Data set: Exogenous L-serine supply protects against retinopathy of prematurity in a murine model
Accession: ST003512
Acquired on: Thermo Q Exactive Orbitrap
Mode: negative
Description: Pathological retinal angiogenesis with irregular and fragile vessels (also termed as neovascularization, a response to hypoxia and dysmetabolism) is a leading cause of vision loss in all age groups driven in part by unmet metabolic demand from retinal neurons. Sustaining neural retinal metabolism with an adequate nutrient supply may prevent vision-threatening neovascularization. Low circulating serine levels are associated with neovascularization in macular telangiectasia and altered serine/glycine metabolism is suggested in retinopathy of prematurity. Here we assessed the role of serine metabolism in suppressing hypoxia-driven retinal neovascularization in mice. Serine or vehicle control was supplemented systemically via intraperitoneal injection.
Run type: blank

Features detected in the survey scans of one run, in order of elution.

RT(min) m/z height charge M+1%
11.59 135.066 9.4e3 - -
11.59 166.061 9.1e3 - -
11.59 169.051 8.9e3 - -
11.59 155.035 8.8e3 - -
11.59 160.062 8.5e3 - -
11.59 143.035 8.0e3 - -
11.59 242.104 7.4e3 - -
11.59 229.083 7.1e3 - -
11.59 158.035 6.8e3 - -
11.59 220.083 6.7e3 - -
11.59 117.044 6.7e3 - -
11.59 178.061 6.5e3 - -
11.59 176.082 6.4e3 - -
11.59 195.968 6.0e3 - -
11.59 147.055 6.0e3 - -
11.59 115.029 5.9e3 - -
11.59 213.077 5.8e3 - -
11.59 189.088 5.7e3 - -
11.59 240.088 5.4e3 - -
11.59 226.072 5.4e3 - -
11.59 140.045 5.2e3 - -
11.61 198.077 2.0e4 - -
11.61 138.066 1.4e4 - -
11.61 185.082 1.0e4 - -
11.61 152.045 7.4e3 - -
11.61 84.019 5.7e3 - -
11.61 232.083 5.6e3 - -
11.61 139.050 5.2e3 - -
11.63 426.021 3.0e4 - -
11.63 149.046 2.1e4 - -
11.63 225.088 1.3e4 - -
11.63 163.023 9.9e3 - -
11.63 151.061 7.7e3 - -
11.63 346.055 7.5e3 - -
11.68 94.996 2.4e4 - -
11.68 154.981 7.9e3 - -
11.68 448.003 6.3e3 - -
11.68 78.383 6.2e3 - -
11.71 147.066 3.0e4 - -
11.71 94.996 2.6e4 - -
11.71 95.024 1.9e4 - -
11.71 172.998 1.4e4 - -
11.71 173.046 1.3e4 - -
11.71 216.920 1.2e4 - -
11.71 106.059 1.2e4 - -
11.71 161.046 1.1e4 - -
11.71 204.088 1.1e4 - -
11.71 262.906 1.0e4 - -
11.71 134.071 9.0e3 - -
11.71 119.039 8.5e3 - -
11.71 76.981 7.3e3 - -
11.71 98.035 6.2e3 - -
11.71 252.099 6.1e3 - -
11.73 202.072 1.8e4 - -
11.73 161.082 1.2e4 - -
11.73 158.951 6.7e3 - -
11.75 150.937 1.5e4 - -
11.75 106.020 9.5e3 - -
11.75 80.973 7.8e3 - -
11.75 133.059 7.1e3 - -
11.80 144.055 2.1e4 - -
11.80 230.103 7.3e3 - -
11.80 159.030 7.1e3 - -
11.80 215.093 5.6e3 - -
11.80 251.104 5.2e3 - -
11.82 190.072 1.8e4 - -
11.82 216.088 1.6e4 - -
11.82 210.077 1.2e4 - -
11.82 119.024 1.2e4 - -
11.82 142.040 6.9e3 - -
11.82 223.073 6.8e3 - -
11.82 158.071 6.7e3 - -
11.82 110.043 6.6e3 - -
11.82 182.046 6.1e3 - -
11.82 106.060 6.0e3 - -
11.82 354.865 5.1e3 - -
11.85 82.040 3.0e4 - -
11.85 156.954 2.4e4 - -
11.85 161.045 1.6e4 - -
11.85 154.964 1.6e4 - -
11.85 97.039 1.1e4 - -
11.85 164.082 8.3e3 - -
11.85 229.011 7.5e3 - -
11.85 175.953 7.0e3 - -
11.85 193.072 7.0e3 - -
11.85 147.055 5.2e3 - -
11.85 108.032 5.2e3 - -
11.85 192.910 5.2e3 - -
11.87 222.914 2.1e4 - -
11.91 216.920 9.4e3 - -
11.91 338.859 5.3e3 - -
11.94 184.993 9.7e3 - -
11.94 197.996 7.5e3 - -
11.96 101.005 6.4e3 - -
11.96 180.990 6.1e3 - -
11.96 192.984 5.4e3 - -
11.96 334.879 5.1e3 - -
11.98 136.862 7.4e3 - -
12.01 178.982 2.9e4 - -
12.01 94.962 2.6e4 - -
